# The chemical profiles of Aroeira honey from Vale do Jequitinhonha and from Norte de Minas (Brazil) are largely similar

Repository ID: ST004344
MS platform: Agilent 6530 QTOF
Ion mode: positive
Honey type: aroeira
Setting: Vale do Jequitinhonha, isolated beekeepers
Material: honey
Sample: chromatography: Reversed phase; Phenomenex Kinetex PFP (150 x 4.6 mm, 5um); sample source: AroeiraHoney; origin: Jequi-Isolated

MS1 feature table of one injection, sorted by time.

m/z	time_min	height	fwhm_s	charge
109.944	3.10	1.2e3	4	-
261.039	3.10	1.2e3	3	-
122.097	3.11	3.3e3	3	-
297.240	3.11	2.4e3	3	-
329.171	3.11	1.9e3	8	-
109.051	3.11	1.9e3	6	-
279.159	3.11	1.5e3	17	-
172.060	3.11	1.4e3	4	-
219.049	3.11	1.4e3	3	-
299.120	3.11	1.1e3	8	-
314.085	3.12	3.9e3	4	-
168.067	3.12	1.6e3	9	-
273.184	3.12	1.5e3	3	-
140.958	3.12	1.3e3	4	-
332.134	3.12	1.2e3	7	-
361.075	3.12	1.2e3	5	-
331.100	3.13	2.5e3	5	1
128.107	3.13	2.4e3	4	-
174.113	3.13	2.2e3	6	-
280.995	3.13	1.3e3	14	-
178.072	3.13	1.1e3	3	-
156.102	3.14	2.5e3	6	-
170.082	3.14	1.7e3	8	-
160.097	3.14	1.3e3	11	-
507.128	3.14	1.2e3	6	-
198.113	3.15	2.6e3	11	-
125.071	3.15	2.2e3	8	-
242.064	3.15	2.1e3	5	-
254.996	3.15	1.8e3	21	-
102.092	3.15	1.2e3	5	-
258.108	3.15	1.3e3	7	-
277.079	3.15	1.2e3	4	-
265.024	3.16	4.0e3	30	-
161.064	3.16	3.1e3	11	-
146.082	3.16	2.6e3	9	-
118.918	3.16	2.5e3	7	-
415.074	3.16	1.3e3	19	-
235.139	3.16	1.3e3	7	-
382.137	3.17	1.7e3	7	-
110.010	3.17	1.5e3	17	-
120.955	3.17	1.2e3	10	-
261.094	3.18	2.5e3	6	-
244.942	3.18	2.0e3	29	-
180.975	3.18	1.9e3	5	-
125.023	3.19	1.3e3	25	-
273.183	3.19	1.1e3	3	-
256.154	3.20	2.1e3	7	-
303.114	3.20	1.5e3	4	-
441.296	3.20	1.2e3	10	-
333.077	3.21	1.2e3	7	-
152.071	3.22	5.1e3	6	1
414.270	3.22	2.3e3	14	-
292.150	3.23	3.3e3	5	-
162.076	3.23	1.8e3	4	-
305.126	3.23	1.3e3	5	-
353.302	3.23	1.3e3	13	-
189.010	3.24	1.8e3	13	-
219.047	3.25	1.3e3	9	-
159.023	3.25	1.1e3	14	-
302.142	3.25	2.5e3	8	-
309.049	3.25	1.4e3	7	-
359.094	3.25	1.3e3	4	-
354.142	3.25	1.1e3	10	-
246.134	3.26	2.9e3	8	-
128.987	3.26	1.9e3	7	-
234.990	3.26	1.8e3	9	-
174.112	3.26	1.6e3	3	-
192.976	3.26	1.3e3	7	-
142.993	3.27	2.2e3	9	-
180.974	3.27	1.4e3	4	-
203.095	3.27	1.3e3	6	-
145.104	3.28	4.7e3	5	-
174.991	3.28	1.6e3	21	-
156.103	3.28	1.4e3	7	-
114.997	3.29	1.7e3	11	-
263.076	3.29	1.6e3	7	-
150.055	3.29	1.4e3	5	-
126.065	3.30	1.7e3	5	-
155.021	3.31	1.5e3	9	-
261.095	3.31	4.9e3	4	-
280.103	3.31	1.4e3	3	-
259.080	3.32	4.8e3	3	-
182.995	3.32	1.6e3	7	-
152.903	3.32	1.5e3	6	-
180.976	3.33	1.3e3	3	-
172.097	3.34	3.7e3	3	-
142.087	3.34	2.7e3	5	-
464.376	3.34	2.2e3	3	1
126.969	3.34	1.3e3	21	-
238.146	3.35	3.1e3	3	-
198.968	3.35	1.4e3	12	-
273.106	3.35	1.3e3	7	-
184.097	3.35	1.1e3	3	-
146.118	3.36	4.1e3	3	-
243.084	3.36	3.0e3	11	-
137.070	3.36	1.9e3	3	-
186.112	3.36	5.4e3	3	-
165.066	3.36	4.3e3	4	-
424.181	3.36	2.8e3	4	-
147.057	3.36	2.6e3	3	-
113.035	3.36	2.6e3	2	-
252.109	3.36	2.4e3	2	-
377.071	3.36	2.0e3	4	-
125.036	3.36	1.8e3	3	-
436.207	3.36	1.8e3	3	1
332.135	3.36	1.3e3	6	-
182.033	3.36	1.2e3	5	-
294.102	3.37	5.5e3	2	-
182.080	3.37	4.8e3	3	-
140.108	3.37	4.7e3	3	-
393.134	3.37	4.5e3	4	-
398.202	3.37	4.3e3	4	1
342.155	3.37	3.7e3	3	-
465.122	3.37	3.1e3	4	-
200.128	3.37	3.0e3	4	-
344.134	3.37	3.0e3	3	-
114.055	3.37	2.8e3	4	-
451.144	3.37	2.6e3	3	-
100.076	3.37	2.5e3	3	-
382.139	3.37	2.3e3	2	-
144.066	3.37	2.3e3	3	-
224.091	3.37	2.0e3	5	-
114.092	3.37	1.9e3	3	-
130.123	3.37	1.8e3	2	-
361.075	3.37	1.7e3	3	-
377.104	3.37	1.6e3	6	-
304.102	3.37	1.6e3	3	-
210.076	3.37	1.6e3	9	-
320.170	3.37	1.5e3	3	-
123.046	3.37	1.4e3	7	-
380.191	3.37	1.4e3	5	-
436.145	3.37	1.4e3	4	-
174.112	3.37	1.4e3	2	-
525.141	3.37	1.3e3	2	-
331.152	3.37	1.1e3	8	-
399.141	3.38	5.3e3	2	-
226.072	3.38	5.3e3	3	-
360.166	3.38	5.0e3	3	-
331.099	3.38	4.9e3	5	1
405.134	3.38	4.1e3	3	-
238.143	3.38	3.9e3	3	1
151.087	3.38	3.8e3	2	-
491.137	3.38	3.8e3	3	-
378.177	3.38	3.6e3	4	-
231.085	3.38	3.6e3	4	-
324.154	3.38	3.4e3	3	-
180.066	3.38	3.4e3	3	-
296.075	3.38	3.0e3	3	-
160.132	3.38	2.8e3	4	-
272.150	3.38	2.4e3	3	-
476.138	3.38	2.3e3	3	-
367.108	3.38	2.2e3	4	-
142.050	3.38	2.2e3	3	-
421.130	3.38	2.1e3	2	-
282.123	3.38	1.9e3	2	-
318.153	3.38	1.7e3	8	-
214.108	3.38	1.7e3	10	-
154.050	3.38	1.7e3	4	-
510.120	3.38	1.7e3	2	-
511.161	3.38	1.7e3	3	-
346.112	3.38	1.7e3	3	-
392.192	3.38	1.6e3	3	-
305.084	3.38	1.6e3	4	-
333.119	3.38	1.5e3	4	-
499.102	3.38	1.4e3	4	-
376.162	3.38	1.3e3	4	-
135.066	3.38	1.3e3	3	-
166.088	3.38	1.2e3	3	-
182.997	3.38	1.2e3	8	-
479.138	3.38	1.2e3	4	-
276.094	3.38	1.2e3	3	-
196.099	3.38	1.2e3	5	-
229.120	3.38	1.2e3	3	-
158.118	3.39	4.4e3	3	-
274.165	3.39	4.2e3	3	-
358.150	3.39	2.6e3	4	-
140.986	3.39	1.8e3	21	-
286.093	3.39	1.7e3	7	-
107.050	3.39	1.6e3	4	-
390.136	3.39	1.4e3	3	-
300.145	3.39	1.4e3	5	-
168.065	3.39	1.2e3	5	-
257.085	3.39	1.2e3	3	-
156.958	3.39	1.2e3	17	-
312.129	3.40	3.3e3	5	-
361.111	3.40	3.2e3	14	-
232.130	3.40	2.7e3	10	-
381.144	3.41	2.7e3	26	-
158.155	3.41	2.6e3	3	-
125.928	3.41	1.1e3	3	-
345.060	3.42	3.9e3	5	-
122.097	3.42	3.4e3	4	-
109.944	3.42	2.3e3	4	-
315.157	3.42	1.8e3	12	-
122.966	3.42	1.7e3	9	-
102.128	3.42	1.5e3	13	-
297.239	3.42	1.3e3	8	-
255.269	3.42	1.2e3	3	-
441.298	3.43	1.3e3	43	2
142.948	3.43	1.1e3	4	-
134.061	3.45	2.3e3	6	-
327.070	3.46	1.4e3	3	-
110.070	3.47	1.4e3	10	-
353.300	3.47	1.4e3	6	-
174.990	3.47	1.3e3	11	-
146.084	3.47	1.2e3	6	-
175.921	3.47	1.1e3	5	-
275.108	3.47	1.1e3	10	-
116.071	3.47	4.8e3	7	-
298.115	3.47	1.2e3	11	-
219.045	3.48	1.2e3	6	-
415.078	3.51	1.1e3	23	-
140.959	3.52	1.6e3	36	-
115.039	3.52	1.5e3	25	-
270.969	3.53	1.4e3	5	-
414.270	3.54	2.7e3	91	-
180.974	3.54	1.5e3	7	-
214.143	3.54	1.2e3	9	-
381.145	3.55	3.1e3	173	-
214.145	3.55	1.4e3	11	-
144.981	3.57	1.6e3	16	-
124.038	3.58	1.6e3	7	-
137.965	3.59	1.3e3	18	-
382.144	3.59	1.1e3	11	-
270.965	3.60	1.4e3	4	-
274.092	3.60	1.3e3	7	-
104.009	3.61	1.2e3	8	-
116.931	3.63	1.3e3	6	-
198.968	3.63	1.3e3	4	-
126.948	3.63	1.2e3	5	-
186.969	3.63	1.1e3	20	-
114.951	3.63	1.2e3	4	-
185.039	3.64	1.4e3	5	-
144.066	3.64	1.3e3	9	-
180.977	3.65	1.8e3	4	-
243.083	3.65	1.2e3	6	-
126.950	3.66	1.4e3	3	-
121.030	3.67	5.6e3	5	-
393.298	3.67	2.8e3	59	1
122.967	3.67	2.1e3	7	-
109.944	3.67	2.1e3	3	-
273.184	3.67	1.9e3	10	-
152.069	3.67	1.5e3	8	-
122.097	3.68	3.7e3	4	-
297.240	3.68	2.8e3	6	1
315.158	3.68	2.5e3	6	-
329.173	3.68	2.4e3	7	-
325.270	3.68	1.6e3	4	-
124.039	3.68	1.5e3	8	-
255.269	3.68	1.4e3	9	-
134.062	3.68	1.2e3	6	-
219.049	3.69	1.7e3	35	-
133.928	3.69	1.6e3	21	-
127.074	3.69	1.5e3	15	-
109.102	3.69	1.2e3	11	-
226.072	3.69	1.2e3	21	-
116.976	3.69	5.0e3	139	-
114.949	3.69	1.3e3	11	-
105.034	3.69	1.1e3	11	-
137.046	3.70	5.2e3	8	-
126.967	3.70	1.2e3	8	-
146.082	3.72	1.5e3	7	-
145.051	3.73	1.8e3	8	-
110.071	3.73	1.4e3	3	-
232.133	3.74	2.7e3	73	-
273.187	3.74	1.2e3	5	-
254.996	3.76	1.4e3	17	-
140.956	3.79	1.5e3	4	-
166.959	3.81	1.5e3	34	-
276.145	3.81	1.5e3	10	-
116.071	3.82	2.5e3	7	-
219.047	3.82	1.4e3	8	-
149.059	3.85	1.4e3	2	-
329.085	3.86	4.2e3	15	-
353.303	3.86	1.5e3	43	-
152.070	3.89	1.9e3	9	-
267.058	3.89	1.3e3	9	-
145.050	3.90	1.3e3	15	-
114.949	3.90	1.2e3	9	-
133.927	3.91	2.0e3	3	-
113.035	3.92	5.4e3	8	-
130.050	3.93	5.2e3	8	1
167.998	3.93	1.5e3	8	-
122.968	3.94	1.9e3	12	-
109.944	3.94	1.7e3	5	-
122.097	3.95	3.2e3	4	-
273.183	3.95	1.5e3	10	-
111.043	3.95	1.4e3	3	-
124.039	3.95	1.4e3	11	-
245.073	3.95	1.4e3	8	-
100.955	3.96	1.3e3	4	-
271.264	3.96	1.3e3	4	-
315.158	3.97	2.3e3	6	-
329.175	3.97	2.3e3	10	-
110.035	3.97	1.1e3	6	-
142.907	3.98	1.3e3	31	-
180.975	3.98	1.2e3	16	-
137.046	4.00	4.9e3	7	-
110.071	4.00	1.6e3	15	-
174.991	4.00	1.5e3	30	-
254.994	4.01	1.2e3	6	-
137.964	4.01	1.1e3	17	-
289.089	4.02	1.1e3	6	-
140.958	4.03	1.8e3	15	-
111.046	4.04	1.2e3	3	-
122.059	4.06	1.4e3	8	-
120.954	4.08	2.1e3	14	-
236.151	4.10	1.9e3	6	-
407.117	4.10	1.6e3	15	-
122.097	4.12	2.9e3	3	-
109.944	4.12	2.2e3	2	-
125.927	4.12	1.7e3	2	-
245.078	4.14	1.2e3	3	-
121.030	4.15	3.3e3	22	-
236.148	4.15	1.9e3	6	-
110.071	4.15	1.5e3	3	-
273.185	4.16	1.4e3	18	-
158.998	4.16	1.2e3	27	-
149.061	4.17	1.8e3	7	-
282.134	4.17	1.7e3	8	-
267.060	4.17	1.3e3	7	-
419.317	4.17	1.2e3	31	-
161.060	4.17	2.5e3	48	-
300.143	4.18	1.2e3	8	-
254.958	4.19	1.2e3	9	-
329.175	4.20	1.7e3	3	-
204.057	4.20	1.3e3	15	-
102.128	4.20	1.2e3	14	-
115.040	4.21	1.6e3	22	-
188.996	4.21	1.2e3	8	-
273.095	4.22	3.8e3	10	-
113.964	4.22	3.0e3	13	-
276.145	4.22	2.4e3	16	-
100.933	4.22	2.4e3	18	-
141.000	4.22	1.5e3	3	-
189.000	4.22	1.4e3	4	-
192.976	4.22	1.2e3	6	-
337.045	4.23	1.9e3	9	-
234.149	4.23	1.3e3	16	-
142.991	4.23	1.2e3	5	-
156.981	4.24	5.6e3	9	-
138.969	4.24	3.2e3	9	-
157.009	4.24	1.7e3	10	-
114.949	4.25	1.1e3	23	-
229.156	4.26	2.7e3	12	-
179.071	4.26	1.2e3	9	-
219.046	4.29	1.5e3	5	-
441.298	4.30	1.1e3	33	-
166.961	4.31	1.4e3	11	-
122.097	4.33	2.5e3	4	-
109.944	4.33	2.0e3	3	-
122.059	4.33	1.6e3	12	-
149.062	4.33	1.6e3	5	-
198.931	4.33	1.2e3	9	-
246.086	4.38	1.2e3	5	-
282.134	4.39	1.6e3	8	-
134.894	4.41	2.1e3	27	-
157.007	4.42	1.3e3	7	-
126.055	4.45	1.5e3	11	-
407.119	4.47	1.5e3	8	-
193.930	4.47	1.2e3	7	-
109.944	4.50	2.7e3	3	-
112.993	4.50	1.1e3	7	-
150.027	4.50	5.4e3	12	-
315.160	4.50	1.7e3	6	-
125.927	4.50	1.3e3	3	-
342.159	4.50	1.2e3	4	-
131.930	4.51	4.5e3	190	-
122.096	4.51	2.9e3	4	-
132.102	4.51	2.8e3	14	-
279.160	4.52	2.4e3	20	-
271.263	4.52	1.2e3	9	-
167.034	4.53	1.7e3	25	-
109.101	4.53	1.3e3	8	-
923.013	4.55	5.0e3	26	1
273.184	4.55	1.3e3	14	-
392.288	4.55	1.2e3	26	-
111.045	4.58	1.5e3	45	-
419.316	4.58	1.4e3	19	-
391.285	4.59	3.1e3	139	-
166.959	4.60	1.8e3	29	-
441.803	4.60	1.2e3	30	-
152.982	4.61	1.4e3	44	-
219.048	4.63	1.4e3	25	-
126.967	4.63	1.2e3	11	-
127.041	4.64	2.1e3	5	-
276.191	4.64	1.4e3	11	-
365.109	4.64	1.3e3	10	-
141.958	4.66	1.5e3	22	-
275.110	4.66	1.2e3	5	-
137.965	4.66	1.3e3	20	-
102.945	4.66	1.2e3	16	-
232.134	4.70	3.2e3	41	-
298.129	4.71	1.5e3	3	-
109.944	4.71	2.4e3	3	-
161.062	4.72	2.9e3	11	-
122.097	4.72	2.3e3	5	-
122.966	4.72	1.5e3	10	-
124.040	4.72	1.4e3	6	-
329.172	4.73	2.0e3	9	1
